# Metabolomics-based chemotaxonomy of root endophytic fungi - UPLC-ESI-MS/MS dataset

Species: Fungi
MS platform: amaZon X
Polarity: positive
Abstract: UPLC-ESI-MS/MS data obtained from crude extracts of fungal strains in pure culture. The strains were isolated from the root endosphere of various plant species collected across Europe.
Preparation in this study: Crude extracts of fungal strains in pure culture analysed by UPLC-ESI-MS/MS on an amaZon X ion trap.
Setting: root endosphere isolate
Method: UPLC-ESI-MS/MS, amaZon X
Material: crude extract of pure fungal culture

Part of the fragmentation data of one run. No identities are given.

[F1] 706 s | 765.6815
M/Z	Rel. Int.
267.022	12
353.090	19
400.949	17
418.938	14
444.002	12
491.029	52
491.979	19
682.453	17
683.295	12
710.321	13
721.228	11
729.310	11
731.288	18
746.324	17
746.914	11
747.348	100
748.214	27
748.486	21

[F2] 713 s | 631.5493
M/Z	Rel. Int.
195.058	6
301.010	9
317.059	15
318.081	9
319.067	63
319.961	9
320.991	4
333.015	4
335.052	100
336.014	19
337.046	12
351.946	4
353.039	71
354.072	10
611.216	4
613.351	71
614.361	20
615.405	7

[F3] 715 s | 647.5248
M/Z	Rel. Int.
317.008	6
335.029	24
336.054	6
336.995	8
350.977	10
409.068	9
517.180	6
519.103	15
520.201	8
521.148	8
559.205	13
560.243	8
565.108	7
566.999	77
628.223	6
629.333	100
630.278	16
645.198	7

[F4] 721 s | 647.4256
M/Z	Rel. Int.
249.991	13
317.069	14
334.998	36
365.959	16
369.010	17
413.931	15
489.113	25
533.178	20
538.334	13
560.222	40
564.835	13
565.182	16
567.008	100
568.334	15
571.732	13
629.369	97
630.349	21
630.581	20

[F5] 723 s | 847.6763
M/Z	Rel. Int.
283.126	100
284.125	28
327.144	7
547.187	14
565.232	17
567.319	9
589.364	9
591.190	88
592.177	22
593.186	10
760.391	7
765.247	7
785.491	7
827.311	8
828.655	6
829.237	17
829.476	36
830.444	22

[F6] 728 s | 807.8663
M/Z	Rel. Int.
383.963	8
479.038	3
507.090	12
508.006	3
525.220	4
545.225	4
551.164	100
552.177	41
553.198	10
645.226	11
646.254	10
719.397	4
724.261	5
725.134	5
760.281	4
762.530	5
789.285	3
805.515	6

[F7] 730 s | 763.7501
M/Z	Rel. Int.
418.993	4
463.074	14
464.083	4
482.057	2
507.125	100
508.093	34
509.050	6
675.456	6
744.518	2
746.362	2
759.429	5
760.460	6
760.980	5
761.469	8

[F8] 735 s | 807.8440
M/Z	Rel. Int.
383.944	22
384.968	25
508.153	24
511.043	21
527.125	33
545.145	28
551.119	97
551.979	27
552.239	28
623.325	24
645.216	71
646.218	91
719.346	25
747.392	22
748.577	23
771.703	25
789.431	46
806.329	100

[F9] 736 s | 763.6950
M/Z	Rel. Int.
309.139	28
384.910	20
505.243	32
506.228	27
507.005	100
508.103	46
564.426	31
582.400	34
675.385	22
680.956	23
681.234	24
682.130	21
726.405	44
727.359	31
732.490	20
744.579	20
745.320	58
758.478	23

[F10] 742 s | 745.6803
M/Z	Rel. Int.
286.940	5
418.977	12
420.009	4
463.051	100
464.046	19
465.073	5
487.079	4
489.171	21
535.052	5
549.125	4
601.174	3
624.204	3
657.393	6
662.350	4
725.402	5
726.529	4
727.527	3
728.442	4

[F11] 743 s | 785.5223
M/Z	Rel. Int.
248.994	19
309.159	39
375.144	41
393.085	100
489.197	16
501.194	65
503.149	63
527.272	46
529.229	55
599.441	39
601.476	21
641.311	25
701.280	19
702.154	15
765.418	29
767.513	46
768.324	18
768.678	16

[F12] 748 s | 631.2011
M/Z	Rel. Int.
317.023	7
319.085	51
320.091	8
333.057	47
334.003	12
335.075	51
336.047	8
337.086	4
348.998	5
351.029	6
353.055	100
354.058	17
489.192	6
611.336	20
612.301	11
612.454	4
613.364	19
614.415	7

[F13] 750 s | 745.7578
M/Z	Rel. Int.
338.097	7
449.192	7
463.057	100
464.075	34
464.988	9
488.306	10
489.203	70
490.228	19
573.229	6
582.359	6
603.460	8
657.416	15
701.333	9
707.402	7
726.540	14
727.438	13
728.476	19
729.357	10

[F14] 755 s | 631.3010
M/Z	Rel. Int.
316.888	22
319.072	100
332.045	8
333.073	38
333.995	13
335.000	77
336.003	14
337.027	14
351.027	13
353.024	69
354.036	16
543.356	8
549.133	7
550.147	6
611.409	38
612.290	21
613.345	36
614.347	14

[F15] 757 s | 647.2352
M/Z	Rel. Int.
207.007	47
280.969	73
315.176	30
318.949	49
333.016	54
335.028	100
348.989	34
350.975	45
352.872	39
367.046	51
376.114	32
411.147	27
461.158	34
491.065	70
585.215	30
627.281	30
628.363	35
629.416	98

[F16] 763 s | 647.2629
M/Z	Rel. Int.
330.054	52
335.076	100
350.962	57
352.850	45
375.037	50
395.928	58
421.089	58
440.953	70
463.369	57
473.034	51
489.288	59
518.178	78
539.241	44
565.237	79
615.585	76
628.343	72
630.230	43
631.272	47

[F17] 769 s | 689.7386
M/Z	Rel. Int.
379.054	3
390.893	5
409.059	100
410.059	18
411.056	6
421.927	3
447.088	3
460.997	3
509.255	3
517.133	3
573.397	3
579.111	21
580.052	3
610.178	3
611.173	8
645.290	3
671.314	5
672.315	3

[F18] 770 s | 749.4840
M/Z	Rel. Int.
320.907	14
341.152	40
407.112	24
453.098	16
463.099	21
466.035	12
469.883	35
470.082	13
481.122	27
495.084	12
567.721	15
568.197	48
568.796	100
668.239	15
697.392	13
731.382	14
732.189	13
747.467	52

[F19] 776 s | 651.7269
M/Z	Rel. Int.
263.103	5
295.125	5
309.078	4
331.130	6
333.084	9
335.172	5
351.107	55
352.124	9
359.140	20
369.091	11
370.056	4
377.117	100
378.139	28
395.115	25
396.139	8
567.969	5
633.410	65
634.522	15

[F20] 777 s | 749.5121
M/Z	Rel. Int.
351.022	35
463.148	31
465.112	38
468.116	38
505.194	29
661.251	33
666.253	51
667.025	30
667.380	84
668.204	93
668.443	31
709.340	100
730.468	29
731.099	41
731.384	42
732.554	55
733.257	49
747.482	74

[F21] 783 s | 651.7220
M/Z	Rel. Int.
333.122	18
337.978	20
351.081	100
352.927	40
359.191	39
368.789	27
369.216	22
369.943	44
370.873	41
377.178	54
395.039	40
569.021	20
570.043	20
614.285	48
615.475	22
632.067	25
633.248	32
633.497	35

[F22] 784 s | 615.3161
M/Z	Rel. Int.
274.971	3
300.997	4
303.077	2
317.032	27
318.059	9
319.071	23
320.059	8
335.045	100
336.022	16
336.140	3
337.062	7
495.197	3
523.460	2
532.241	3
595.297	64
596.295	29
597.360	19
598.287	7

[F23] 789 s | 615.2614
M/Z	Rel. Int.
317.025	19
319.053	10
320.045	2
321.053	2
330.970	2
334.006	3
335.053	100
336.042	23
337.011	2
441.043	2
501.178	3
513.266	3
595.328	37
596.368	11
597.375	15
598.466	5

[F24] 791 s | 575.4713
M/Z	Rel. Int.
258.994	5
277.031	73
278.098	9
279.120	6
295.034	59
296.017	11
389.147	8
403.198	21
445.160	5
458.182	6
475.193	17
476.242	7
521.297	17
522.219	9
539.244	22
540.250	7
557.336	100
558.308	28

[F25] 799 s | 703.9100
M/Z	Rel. Int.
347.053	3
350.983	3
375.066	17
376.050	4
418.985	100
419.970	14
420.151	5
453.272	3
492.928	3
522.178	3
530.272	3
577.147	4
615.451	5
616.418	5
636.275	3
637.246	15
667.365	3
685.552	3

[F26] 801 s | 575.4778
M/Z	Rel. Int.
185.037	12
241.044	13
277.067	100
295.090	68
295.797	18
301.053	16
320.958	12
337.112	20
352.959	11
357.015	17
417.116	16
434.991	14
447.180	13
521.298	26
539.242	13
556.409	35
557.331	85
558.401	36

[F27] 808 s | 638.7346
M/Z	Rel. Int.
216.931	4
283.128	75
284.075	12
303.084	3
311.165	100
312.164	22
313.086	3
328.131	2
338.905	3
339.131	3
356.263	4
356.947	15
358.059	7
359.112	3
619.345	8

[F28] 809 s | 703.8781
M/Z	Rel. Int.
262.959	14
308.960	11
313.178	11
333.990	10
409.151	11
449.991	11
494.366	15
541.217	9
562.303	16
563.430	12
571.115	13
635.348	29
636.238	16
636.464	10
637.301	100
659.174	11
675.553	15
687.375	11

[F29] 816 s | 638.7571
M/Z	Rel. Int.
195.866	13
216.831	17
277.086	12
278.146	11
283.112	20
311.244	21
325.042	24
335.116	13
339.002	16
342.056	11
357.051	100
357.932	19
359.017	13
427.240	13
514.179	11
553.022	24
558.210	14
601.522	12

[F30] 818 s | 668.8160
M/Z	Rel. Int.
283.080	100
284.178	58
311.117	69
346.866	42
374.116	30
380.022	47
387.053	33
491.272	34
577.303	31
584.322	33
587.174	30
588.084	36
631.259	53
632.557	26
649.054	41
649.285	28
649.773	36
650.520	27

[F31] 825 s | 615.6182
M/Z	Rel. Int.
194.949	3
234.936	8
235.959	2
303.094	7
317.009	8
319.086	6
334.210	3
335.024	100
336.036	20
337.078	5
357.079	3
357.971	10
379.022	3
597.407	3
598.350	4
599.383	5

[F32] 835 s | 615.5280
M/Z	Rel. Int.
194.986	17
196.117	5
296.054	5
317.000	5
319.030	3
322.116	6
332.873	4
333.098	16
334.040	4
335.035	100
335.988	10
336.980	3
342.993	4
414.741	4
533.202	4
558.178	5
573.272	3
597.302	7

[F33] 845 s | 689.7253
M/Z	Rel. Int.
231.928	41
337.053	30
349.977	77
409.005	100
420.147	23
447.116	33
563.303	21
573.665	20
582.334	20
604.428	27
606.299	23
607.213	57
608.206	36
621.334	44
622.396	21
651.304	26
653.352	31
672.521	23

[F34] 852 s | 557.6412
M/Z	Rel. Int.
229.866	32
260.053	34
276.959	29
290.053	18
302.990	7
370.924	8
389.303	49
401.240	22
418.173	6
441.366	55
475.230	4
477.115	53
477.441	14
522.277	12
538.412	100

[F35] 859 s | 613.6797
M/Z	Rel. Int.
216.925	19
315.179	21
315.990	6
330.968	11
332.984	100
334.052	21
335.022	16
340.045	25
356.973	82
357.973	19
387.085	11
416.178	23
430.176	7
433.146	5
472.366	8
557.290	11
568.464	8
597.414	44

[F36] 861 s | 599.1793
M/Z	Rel. Int.
176.904	23
295.084	23
316.985	51
317.907	59
318.978	100
319.973	44
322.051	18
327.053	23
334.959	16
373.178	41
399.241	19
506.397	22
531.084	27
533.240	36
534.053	29
579.379	63
580.397	42
582.490	17

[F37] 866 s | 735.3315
M/Z	Rel. Int.
385.104	28
386.062	9
396.945	7
501.117	48
501.276	8
502.202	45
515.145	10
519.151	50
519.948	14
520.301	9
521.078	14
650.247	8
652.826	17
653.320	100
654.257	69
655.276	15
731.511	48
732.505	21

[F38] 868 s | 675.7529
M/Z	Rel. Int.
330.053	18
349.775	27
352.977	21
388.944	26
418.952	86
423.461	22
502.400	19
534.184	20
537.085	29
541.147	100
549.226	20
555.272	17
563.148	55
577.211	15
593.480	17
613.330	34
630.366	21
657.321	45

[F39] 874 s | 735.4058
M/Z	Rel. Int.
271.022	10
368.955	17
403.048	21
436.084	10
451.866	10
452.849	14
480.095	11
482.143	20
496.138	100
497.084	29
521.151	11
549.178	10
573.367	12
653.382	12
654.134	42
654.299	15
656.178	12
733.540	15

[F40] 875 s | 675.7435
M/Z	Rel. Int.
238.897	23
255.089	48
335.877	50
336.182	56
337.008	55
339.084	39
350.015	46
353.032	42
418.007	48
418.954	68
502.366	21
563.130	100
577.202	30
593.323	29
606.616	66
640.178	55
641.086	44
659.303	33

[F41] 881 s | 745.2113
M/Z	Rel. Int.
447.178	3
459.867	4
607.221	5
607.929	2
608.278	12
662.583	2
663.331	100
663.824	4
664.054	3
664.332	49
665.364	22
671.459	2
673.116	3
675.390	17
676.262	5
740.522	3
741.367	2
743.532	5

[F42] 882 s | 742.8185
M/Z	Rel. Int.
607.281	11
608.350	3
663.381	100
664.323	20
675.410	3

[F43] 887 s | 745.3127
M/Z	Rel. Int.
607.297	12
608.293	9
662.920	3
663.396	100
664.351	45
665.363	14
666.454	2
675.281	2
735.788	2

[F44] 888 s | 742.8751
M/Z	Rel. Int.
607.299	14
663.359	100
664.356	18

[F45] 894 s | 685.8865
M/Z	Rel. Int.
196.019	27
216.960	21
350.928	30
429.023	37
441.116	22
515.368	26
517.397	23
598.211	59
610.428	48
619.260	55
619.591	54
622.241	32
640.243	100
640.411	29
641.206	37
667.615	24
667.840	23
668.274	29

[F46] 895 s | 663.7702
M/Z	Rel. Int.
337.002	6
416.084	5
416.991	6
495.150	20
496.955	9
497.119	6
549.207	18
550.117	11
551.187	79
552.146	42
559.198	6
581.167	13
583.085	6
607.279	100
608.247	26
608.464	7
609.148	8
618.415	15

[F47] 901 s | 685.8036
M/Z	Rel. Int.
303.866	9
349.115	12
371.199	18
393.084	11
403.147	23
429.147	12
433.022	10
436.022	11
500.268	26
513.116	15
515.397	11
605.090	25
619.057	11
619.370	100
640.218	25
641.148	24
645.303	14
649.366	19

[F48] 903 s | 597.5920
M/Z	Rel. Int.
209.866	16
297.303	12
317.040	100
318.896	11
367.992	12
389.115	11
421.116	18
465.125	9
473.052	4
481.241	4
498.175	13
514.083	5
515.084	7
517.147	10
533.240	12
571.334	8
578.235	27
579.334	9

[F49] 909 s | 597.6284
M/Z	Rel. Int.
194.990	20
258.772	47
284.802	18
302.885	5
317.085	100
317.933	28
318.083	7
327.147	29
340.927	21
383.116	78
433.272	54
481.204	6
498.105	5
506.366	53
517.212	60
521.380	58
524.143	7

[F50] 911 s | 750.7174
M/Z	Rel. Int.
320.026	4
390.097	7
463.135	16
496.165	100
497.160	16
498.186	7
506.157	9
507.166	4
524.176	12
552.197	7
570.395	52
571.450	11
588.408	25
589.449	16
668.275	9
669.234	6
732.498	27
733.509	5

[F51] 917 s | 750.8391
M/Z	Rel. Int.
301.004	7
320.898	10
344.991	10
463.003	19
493.134	8
496.210	100
497.274	16
498.191	10
506.155	12
507.116	11
524.070	7
570.360	23
577.465	11
588.310	15
667.713	8
668.297	51
670.181	10
732.500	25

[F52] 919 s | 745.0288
M/Z	Rel. Int.
315.116	18
338.303	19
463.210	27
487.134	38
489.102	41
614.834	25
619.461	22
646.272	25
647.334	21
659.584	30
662.185	41
663.306	100
664.394	87
665.247	24
698.241	27
700.241	20
743.276	23
743.475	26

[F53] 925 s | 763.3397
M/Z	Rel. Int.
413.139	23
414.051	9
529.244	64
530.239	33
531.273	8
545.213	6
546.371	4
547.242	50
548.169	15
561.292	4
663.337	4
681.327	100
681.888	7
682.321	41
683.415	10
758.489	6
759.492	4
760.461	5

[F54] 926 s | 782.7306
M/Z	Rel. Int.
341.053	15
502.304	31
503.335	21
525.267	65
527.220	100
528.203	40
597.303	53
609.303	17
610.583	22
611.371	43
640.412	16
700.428	31
706.584	16
748.585	17
763.422	18
764.650	39
779.210	27
779.500	15

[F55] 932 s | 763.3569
M/Z	Rel. Int.
423.991	25
437.272	16
466.084	19
505.150	16
530.272	24
547.294	31
621.325	46
681.323	42
681.596	17
681.878	17
682.381	100
685.272	24
718.467	18
719.542	18
720.439	41
745.246	18
749.554	28
761.454	45

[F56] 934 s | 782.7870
M/Z	Rel. Int.
381.053	33
483.272	35
501.245	63
502.241	30
520.256	31
525.214	100
526.147	58
597.397	74
598.465	58
599.467	33
604.178	45
611.424	32
640.586	32
681.358	31
685.303	35
703.022	33
736.711	31
746.400	32

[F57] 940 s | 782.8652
M/Z	Rel. Int.
394.053	52
487.147	72
501.205	100
503.319	46
525.183	98
526.274	100
526.936	55
528.096	39
539.274	40
554.183	56
597.384	51
599.335	40
600.491	50
640.303	33
641.709	38
699.960	50
701.435	66
751.276	47

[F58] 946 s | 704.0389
M/Z	Rel. Int.
256.960	6
262.891	17
264.015	3
284.953	8
418.969	71
419.897	13
420.897	9
435.267	5
569.309	100
570.231	22
570.418	5
571.315	7
621.310	26
622.293	5
623.389	4
660.022	5
685.397	4
701.398	6

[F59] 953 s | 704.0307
M/Z	Rel. Int.
262.991	12
284.991	39
324.991	12
418.956	100
435.146	30
504.116	13
563.398	26
564.553	15
569.188	73
570.254	23
580.365	15
605.397	10
617.241	14
619.209	12
620.898	19
621.185	13
650.335	38
685.459	11

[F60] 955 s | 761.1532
M/Z	Rel. Int.
274.053	2
545.335	4
561.122	15
615.460	3
621.303	3
663.306	2
680.700	3
681.346	100
682.345	58
683.343	8
759.612	5

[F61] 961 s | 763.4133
M/Z	Rel. Int.
274.741	19
349.116	18
545.209	20
589.897	24
621.183	27
621.367	16
639.579	20
664.465	32
665.397	50
681.476	62
681.979	22
682.217	70
682.453	100
683.341	42
693.334	21
695.461	17
696.429	25
719.304	49

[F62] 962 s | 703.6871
M/Z	Rel. Int.
254.990	31
335.991	41
381.022	68
381.772	36
385.178	47
417.897	58
434.888	87
526.428	55
569.210	55
587.115	36
620.135	45
639.443	65
642.522	52
667.492	35
684.241	77
687.320	45
687.550	38
702.147	100

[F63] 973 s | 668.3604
M/Z	Rel. Int.
530.140	2
586.347	58
587.341	100
588.328	14
588.786	3
589.314	3

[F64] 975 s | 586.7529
M/Z	Rel. Int.
474.146	64
475.142	23
530.200	100
531.194	39
532.260	3

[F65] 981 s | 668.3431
M/Z	Rel. Int.
242.909	24
405.021	13
419.054	77
434.959	16
456.255	37
469.085	16
516.053	25
583.296	22
586.236	61
586.397	40
587.289	100
588.375	15
593.148	11
597.210	25
599.586	14
603.725	34
632.366	16
666.441	34

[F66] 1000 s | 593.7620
M/Z	Rel. Int.
201.975	43
282.897	23
295.927	27
335.935	29
336.118	53
339.084	98
367.017	100
384.989	24
482.043	4
574.333	18

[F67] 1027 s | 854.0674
M/Z	Rel. Int.
403.106	6
505.178	7
551.391	12
552.306	8
570.281	15
571.300	10
573.339	33
574.184	6
575.517	10
597.413	100
598.357	42
599.439	76
600.121	8
600.601	15
625.396	17
770.148	6
809.693	6
835.648	7

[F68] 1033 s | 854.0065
M/Z	Rel. Int.
342.022	18
373.147	20
527.053	19
542.930	26
551.383	24
574.390	29
576.398	17
595.523	18
597.432	100
598.421	20
599.319	42
600.363	44
601.304	19
626.428	17
729.866	22
764.680	20
796.678	19
835.307	23
